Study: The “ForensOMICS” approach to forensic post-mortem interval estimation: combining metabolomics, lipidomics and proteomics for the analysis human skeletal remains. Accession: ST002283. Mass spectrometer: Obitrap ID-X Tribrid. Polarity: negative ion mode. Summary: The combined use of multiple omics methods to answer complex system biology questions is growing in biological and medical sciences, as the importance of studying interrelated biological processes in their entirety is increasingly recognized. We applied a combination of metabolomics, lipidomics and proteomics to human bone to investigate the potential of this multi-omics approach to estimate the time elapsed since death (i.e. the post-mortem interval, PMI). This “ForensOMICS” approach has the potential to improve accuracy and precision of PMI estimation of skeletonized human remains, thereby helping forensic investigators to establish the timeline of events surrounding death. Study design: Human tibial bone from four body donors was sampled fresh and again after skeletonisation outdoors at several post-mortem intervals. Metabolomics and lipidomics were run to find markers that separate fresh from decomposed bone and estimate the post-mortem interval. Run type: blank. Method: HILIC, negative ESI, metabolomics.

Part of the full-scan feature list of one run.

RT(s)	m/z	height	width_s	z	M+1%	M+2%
133	260.966	1.2e4	9	-	-	-
133	178.840	7.6e3	1	-	-	-
133	468.897	1.1e4	9	-	-	-
133	324.948	7.3e3	21	-	-	-
134	118.993	4.9e4	12	-	-	-
134	469.913	1.7e4	23	-	-	-
134	350.928	1.3e4	21	-	-	-
134	526.856	8.2e3	20	-	-	-
135	247.960	1.0e4	16	-	-	-
135	123.902	3.4e4	8	-	-	-
135	369.097	1.3e4	15	-	-	-
135	138.988	7.4e3	12	-	-	-
135	236.953	1.5e4	32	-	-	-
135	479.170	1.0e4	18	-	-	-
135	385.173	8.0e3	9	-	-	-
136	328.954	1.1e4	5	-	-	-
136	302.055	7.6e3	13	-	-	-
136	103.040	8.0e3	15	-	-	-
137	140.986	4.3e4	2	-	-	-
137	279.164	1.5e4	4	-	-	-
138	252.978	8.4e3	17	-	-	-
138	213.015	9.9e3	21	-	-	-
138	173.408	1.1e4	7	-	-	-
138	510.882	7.6e3	6	-	-	-
139	140.986	4.9e4	1	-	-	-
139	124.040	4.2e4	6	-	-	-
139	418.915	7.7e3	21	-	-	-
139	366.122	7.4e3	2	-	-	-
140	199.043	3.1e4	6	-	-	-
140	119.035	1.0e4	20	-	-	-
140	169.087	8.5e3	12	-	-	-
140	135.045	8.9e3	6	-	-	-
141	119.947	2.5e4	25	-	-	-
141	178.051	1.0e4	28	-	-	-
141	140.986	6.0e4	5	-	-	-
142	122.025	2.6e4	41	-	-	-
142	245.947	1.3e4	37	-	-	-
143	124.040	5.1e4	1	-	-	-
143	292.115	1.1e4	9	-	-	-
144	217.989	7.8e3	24	-	-	-
144	118.993	4.2e4	9	-	-	-
144	379.068	7.2e3	21	-	-	-
145	171.874	1.3e4	46	-	-	-
145	301.072	1.2e4	24	-	-	-
145	159.869	7.3e3	3	-	-	-
146	343.112	9.7e3	5	-	-	-
146	458.869	8.3e3	12	-	-	-
146	178.843	1.7e4	37	-	-	-
146	255.922	8.1e3	20	-	-	-
146	249.977	1.0e4	24	-	-	-
146	314.136	7.3e3	26	-	-	-
147	173.408	1.1e4	8	-	-	-
147	137.024	2.6e4	2	-	-	-
148	159.103	8.5e3	26	-	-	-
148	121.030	3.0e4	12	-	-	-
149	167.878	3.8e4	44	-	-	-
149	666.021	1.0e4	6	-	-	-
149	173.406	9.0e3	1	-	-	-
149	123.902	4.6e4	9	-	-	-
149	394.263	1.3e4	18	-	-	-
150	265.148	4.7e4	15	1	14	-
150	377.273	4.4e4	19	-	-	-
150	311.169	3.1e4	14	-	-	-
150	176.843	3.0e4	39	-	-	-
150	279.163	1.6e4	4	-	-	-
150	337.906	1.4e4	3	-	-	-
150	127.001	1.0e4	61	-	-	-
150	199.850	8.4e3	22	-	-	-
150	124.040	4.3e4	2	-	-	-
150	339.200	1.9e4	18	-	-	-
150	231.932	1.7e4	38	-	-	-
150	295.130	9.6e3	6	-	-	-
150	353.200	9.1e3	10	-	-	-
150	226.978	8.3e3	20	-	-	-
151	325.184	3.8e4	19	1	22	-
151	126.987	3.2e4	4	-	-	-
151	405.083	2.1e4	6	-	-	-
151	148.907	9.3e3	10	-	-	-
151	114.936	9.1e3	25	-	-	-
151	169.874	8.5e3	6	-	-	-
151	290.234	7.6e3	2	-	-	-
151	210.884	7.4e3	8	-	-	-
151	196.025	1.4e4	7	-	-	-
151	309.101	1.3e4	8	-	-	-
151	178.840	8.0e3	16	-	-	-
151	169.877	3.6e4	47	-	-	-
151	116.929	2.7e4	47	-	-	-
151	146.908	1.5e4	13	-	-	-
151	321.062	1.3e4	6	-	-	-
151	252.062	1.3e4	10	-	-	-
151	378.276	1.2e4	12	-	-	-
151	297.153	1.2e4	13	-	-	-
151	445.260	1.0e4	11	-	-	-
151	232.935	8.9e3	4	-	-	-
151	300.262	7.5e3	11	-	-	-
152	124.040	4.9e4	3	-	-	-
152	186.077	8.0e3	17	-	-	-
152	337.096	3.0e4	6	-	-	-
152	212.835	1.2e4	4	-	-	-
152	268.049	8.8e3	3	-	-	-
152	296.981	8.6e3	8	-	-	-
153	268.986	1.4e4	14	-	-	-
153	319.046	2.4e4	8	-	-	-
153	112.988	2.1e4	4	-	-	-
153	180.840	1.5e4	33	-	-	-
153	146.972	7.5e3	3	-	-	-
154	222.002	5.1e4	3	-	-	-
154	309.172	2.6e4	4	1	22	-
154	271.228	1.1e4	6	-	-	-
154	417.089	9.0e3	4	-	-	-
154	244.807	8.2e3	7	-	-	-
154	255.072	7.2e3	3	-	-	-
154	407.169	1.7e4	2	-	-	-
154	361.163	1.5e4	3	-	-	-
154	173.405	1.0e4	4	-	-	-
154	358.125	9.9e3	7	-	-	-
154	378.153	9.1e3	3	-	-	-
154	218.929	1.2e4	4	-	-	-
154	227.793	1.1e4	8	-	-	-
154	370.129	9.4e3	2	-	-	-
154	246.805	9.3e3	3	-	-	-
154	236.105	8.0e3	2	-	-	-
154	356.171	7.9e3	3	-	-	-
154	230.935	2.2e4	4	-	-	-
154	125.991	1.1e4	7	-	-	-
154	290.136	1.0e4	3	-	-	-
154	282.252	9.1e3	9	-	-	-
154	171.012	9.0e3	2	-	-	-
154	386.912	8.4e3	6	-	-	-
154	309.043	7.7e3	3	-	-	-
155	169.929	2.8e4	6	-	-	-
155	345.944	1.9e4	4	-	-	-
155	243.179	1.5e4	9	-	-	-
155	408.947	1.4e4	3	-	-	-
155	307.126	1.0e4	3	-	-	-
155	184.947	7.7e3	7	-	-	-
155	476.934	7.7e3	3	-	-	-
155	260.966	5.7e4	7	-	-	-
155	124.040	4.4e4	1	1	10	-
155	396.941	3.8e4	5	-	-	-
155	464.929	2.1e4	4	-	-	-
155	532.917	1.2e4	3	-	-	-
155	271.166	1.0e4	6	-	-	-
155	272.972	4.5e4	5	-	-	-
155	182.950	2.1e4	7	-	-	-
155	488.127	8.8e3	6	-	-	-
156	328.954	5.7e4	6	-	-	-
156	481.919	9.9e3	6	-	-	-
156	318.925	8.9e3	5	-	-	-
156	344.928	8.0e3	7	-	-	-
156	357.950	7.4e3	3	-	-	-
156	298.957	1.5e4	7	-	-	-
156	413.931	1.4e4	8	-	-	-
156	340.959	9.5e3	3	-	-	-
156	361.063	7.8e3	5	-	-	-
156	136.863	2.8e4	29	-	-	-
156	341.004	1.6e4	6	-	-	-
156	277.956	9.3e3	7	-	-	-
157	289.140	9.7e3	17	-	-	-
157	124.040	4.7e4	2	-	-	-
158	390.268	8.2e3	26	-	-	-
158	318.874	7.2e3	7	-	-	-
159	102.957	1.6e4	14	-	-	-
159	240.911	7.7e3	10	-	-	-
160	119.947	2.2e4	8	-	-	-
160	123.902	5.2e4	5	-	-	-
160	180.924	1.2e4	19	-	-	-
160	199.043	2.1e4	4	-	-	-
160	267.775	7.5e3	2	-	-	-
160	366.122	7.4e3	9	-	-	-
161	124.040	4.6e4	4	-	-	-
161	504.875	1.1e4	13	-	-	-
162	112.990	1.3e4	4	-	-	-
162	105.989	1.3e4	47	-	-	-
162	178.840	7.7e3	4	-	-	-
163	155.874	4.0e4	30	-	-	-
163	391.896	1.2e4	2	-	-	-
163	213.015	8.7e3	6	-	-	-
163	512.896	7.4e3	16	-	-	-
164	304.115	1.7e4	15	-	-	-
165	460.000	9.4e3	9	-	-	-
165	588.898	8.3e3	11	-	-	-
166	462.879	1.1e4	12	-	-	-
166	178.840	1.0e4	7	-	-	-
166	458.003	8.8e3	6	-	-	-
166	369.097	7.5e3	11	-	-	-
166	334.939	7.3e3	15	-	-	-
166	465.877	1.3e4	11	-	-	-
167	482.867	8.1e3	15	-	-	-
167	112.989	1.4e4	3	-	-	-
167	196.911	1.3e4	7	-	-	-
168	195.953	1.2e4	4	-	-	-
168	128.933	1.1e4	5	-	-	-
168	112.988	1.8e4	6	-	-	-
168	151.051	9.3e3	2	-	-	-
169	123.902	5.0e4	3	-	-	-
169	110.976	2.8e4	5	-	-	-
169	126.936	1.4e4	6	-	-	-
169	323.909	1.2e4	14	-	-	-
169	206.078	1.1e4	4	-	-	-
169	349.912	8.5e3	11	-	-	-
169	265.951	3.9e4	16	-	-	-
169	188.952	1.5e4	15	-	-	-
169	414.879	1.3e4	4	-	-	-
169	112.990	9.8e3	4	-	-	-
169	255.922	7.9e3	3	-	-	-
170	200.023	1.8e4	16	-	-	-
170	211.914	1.2e4	8	-	-	-
170	225.796	5.3e4	6	-	-	-
170	123.902	5.3e4	11	-	-	-
170	333.938	5.2e4	49	-	-	-
170	157.872	2.2e4	15	-	-	-
170	486.903	8.9e3	3	-	-	-
170	268.049	8.6e3	9	-	-	-
170	355.978	8.5e3	4	-	-	-
170	430.871	7.7e3	3	-	-	-
170	350.928	4.4e4	4	-	-	-
170	121.030	3.1e4	17	-	-	-
170	354.086	2.2e4	13	-	-	-
170	112.990	1.3e4	6	-	-	-
170	413.881	1.3e4	3	-	-	-
170	340.899	1.2e4	3	-	-	-
170	257.939	1.1e4	7	-	-	-
171	235.954	6.1e4	4	-	-	-
171	313.931	2.1e4	3	-	-	-
171	418.916	2.0e4	4	-	-	-
171	435.906	1.7e4	3	-	-	-
171	147.963	1.1e4	4	-	-	-
171	346.891	1.1e4	6	-	-	-
171	130.992	1.0e4	5	-	-	-
171	175.981	1.0e4	3	-	-	-
171	300.076	8.8e3	3	-	-	-
171	503.894	8.4e3	2	-	-	-
171	411.881	8.0e3	14	-	-	-
171	428.871	7.9e3	1	-	-	-
171	190.859	2.8e4	2	-	-	-
171	191.855	1.4e4	3	-	-	-
171	214.953	9.7e3	12	-	-	-
171	204.925	9.0e3	4	-	-	-
171	310.843	1.1e4	4	-	-	-
171	554.864	1.1e4	4	-	-	-
171	537.873	1.0e4	3	-	-	-
171	173.882	9.9e3	3	-	-	-
172	243.945	2.6e4	1	-	-	-
172	207.919	1.9e4	12	-	-	-
172	227.793	1.5e4	10	-	-	-
172	210.950	1.2e4	6	-	-	-
172	267.109	9.8e3	4	-	-	-
172	197.890	9.8e3	3	-	-	-
172	400.882	9.3e3	2	-	-	-
172	135.918	8.2e3	2	-	-	-
172	170.884	7.6e3	2	-	-	-
172	186.898	4.9e4	7	-	-	-
172	332.895	4.9e4	6	-	-	-
172	224.909	4.2e4	7	-	-	-
172	118.993	3.8e4	42	-	-	-
172	656.832	3.8e4	5	-	-	-
172	850.023	3.4e4	4	-	-	-
172	374.880	2.3e4	3	-	-	-
172	829.926	1.6e4	4	-	-	-
172	124.984	1.6e4	8	-	-	-
172	188.895	1.5e4	7	-	-	-
172	318.925	1.2e4	5	-	-	-
172	190.949	1.0e4	16	-	-	-
172	240.925	1.0e4	6	-	-	-
172	327.254	9.9e3	20	-	-	-
172	580.906	9.4e3	3	-	-	-
172	112.983	9.2e3	2	-	-	-
172	193.911	9.0e3	3	-	-	-
172	696.041	8.3e3	2	-	-	-
172	587.828	3.3e4	5	-	-	-
172	225.926	1.6e4	6	-	-	-
172	106.918	1.1e4	2	-	-	-
172	488.881	1.0e4	7	-	-	-
172	422.149	8.2e3	2	-	-	-
172	963.809	7.6e3	5	-	-	-
173	777.880	4.5e4	5	-	-	-
173	352.992	4.3e4	4	-	-	-
173	242.899	4.1e4	6	-	-	-
173	240.902	3.9e4	6	-	-	-
173	983.906	3.3e4	4	-	-	-
173	348.869	2.7e4	8	-	-	-
173	538.921	2.5e4	5	-	-	-
173	199.902	2.2e4	7	-	-	-
173	173.409	2.1e4	3	-	-	-
173	595.090	1.6e4	2	-	-	-
173	826.787	1.4e4	5	-	-	-
173	448.765	1.3e4	3	-	-	-
173	446.768	1.3e4	7	-	-	-
173	103.920	1.1e4	5	-	-	-
173	878.832	1.1e4	3	-	-	-
173	279.163	1.1e4	2	-	-	-
173	781.019	7.8e3	5	-	-	-
174	607.925	6.6e4	5	-	-	-
174	898.929	5.9e4	3	-	-	-
174	813.952	4.6e4	5	1	17	-
174	502.850	4.5e4	6	-	-	-
174	692.903	4.2e4	4	-	-	-
174	765.045	4.1e4	4	-	-	-
174	227.907	3.7e4	7	-	-	-
174	474.041	3.6e4	5	-	-	-
174	242.826	3.1e4	3	-	-	-
174	210.917	2.2e4	9	-	-	-
174	221.875	2.1e4	7	-	-	-
174	574.993	2.0e4	5	-	-	-
174	168.887	2.0e4	7	-	-	-
174	708.877	1.9e4	5	-	-	-
174	283.264	1.9e4	40	-	-	-
174	914.903	1.8e4	3	-	-	-
174	793.854	1.8e4	5	-	-	-
174	389.063	1.7e4	5	-	-	-
174	672.805	1.5e4	5	-	-	-
174	106.918	1.4e4	2	-	-	-
174	250.891	1.4e4	2	-	-	-
174	122.894	1.4e4	5	-	-	-
174	659.971	1.4e4	4	-	-	-
174	949.405	1.2e4	2	-	-	-
174	240.885	1.2e4	5	-	-	-
174	201.983	1.1e4	6	-	-	-
174	246.988	1.1e4	5	-	-	-
174	317.918	1.1e4	3	-	-	-
174	237.886	1.1e4	4	-	-	-
174	701.956	1.1e4	5	-	-	-
174	376.876	9.7e3	4	-	-	-
174	752.052	9.3e3	3	-	-	-
174	304.086	8.9e3	3	-	-	-
174	184.915	8.9e3	4	-	-	-
174	559.019	3.5e4	5	-	-	-
174	417.872	5.7e4	6	-	-	-
174	680.067	3.6e4	5	-	-	-
174	741.810	2.6e4	4	-	-	-
174	623.899	2.1e4	5	-	-	-
174	162.940	1.9e4	4	-	-	-
174	211.947	1.5e4	5	-	-	-
174	716.139	1.4e4	5	-	-	-
174	453.943	1.1e4	4	-	-	-
174	403.903	9.9e3	5	-	-	-
174	800.957	9.6e3	2	-	-	-
174	899.930	9.2e3	3	-	-	-
174	390.268	8.9e3	2	-	-	-
174	487.875	8.8e3	2	-	-	-
174	230.903	8.7e3	3	-	-	-
174	865.996	8.6e3	4	-	-	-
174	375.838	8.5e3	2	-	-	-
175	181.911	8.7e3	6	-	-	-
175	245.883	3.2e4	5	-	-	-
175	223.872	2.0e4	6	-	-	-
175	182.919	1.9e4	6	-	-	-
175	744.948	1.4e4	5	-	-	-
175	243.872	1.3e4	2	-	-	-
175	152.911	1.1e4	6	-	-	-
175	757.784	1.0e4	3	-	-	-
175	135.918	9.3e3	4	-	-	-
175	151.040	7.8e3	5	-	-	-
175	911.764	7.4e3	2	-	-	-
175	197.906	6.1e4	7	-	-	-
175	228.905	4.4e4	7	-	-	-
175	243.880	3.4e4	7	-	-	-
175	862.857	3.4e4	5	-	-	-
175	292.896	3.4e4	7	-	-	-
175	173.407	3.3e4	1	-	-	-
175	935.000	2.7e4	5	-	-	-
175	643.996	2.2e4	4	-	-	-
175	971.070	2.1e4	1	-	-	-
175	215.880	2.0e4	7	-	-	-
175	452.896	1.9e4	5	-	-	-
175	243.922	1.9e4	5	-	-	-
175	947.835	1.5e4	6	-	-	-
175	248.921	1.5e4	6	-	-	-
175	999.881	1.4e4	3	-	-	-
175	801.116	1.2e4	5	-	-	-
175	308.846	1.2e4	7	-	-	-
175	244.878	1.2e4	5	-	-	-
175	886.094	1.1e4	4	-	-	-
175	300.262	1.1e4	3	-	-	-
175	185.866	9.4e3	8	-	-	-
175	996.743	9.4e3	4	-	-	-
175	149.913	9.3e3	4	-	-	-
175	141.986	9.3e3	1	-	-	-
175	583.811	9.2e3	1	-	-	-
175	750.863	8.9e3	4	-	-	-
175	265.877	8.0e3	4	-	-	-
175	211.914	7.9e3	10	-	-	-
175	162.986	7.4e3	2	-	-	-
175	254.078	7.2e3	4	-	-	-
176	243.854	2.4e4	3	-	-	-
176	121.030	2.0e4	1	-	-	-
177	212.885	4.8e4	7	-	-	-
177	295.894	4.8e4	8	-	-	-
177	384.908	4.7e4	5	-	-	-
177	218.876	3.9e4	9	-	-	-
177	296.892	3.6e4	9	-	-	-
177	469.886	3.0e4	5	-	-	-
177	209.919	2.3e4	13	-	-	-
177	459.857	1.9e4	5	-	-	-
177	544.835	1.5e4	4	-	-	-
177	220.873	1.3e4	8	-	-	-
177	357.889	1.2e4	7	-	-	-
177	520.883	9.7e3	4	-	-	-
177	871.910	8.3e3	2	-	-	-
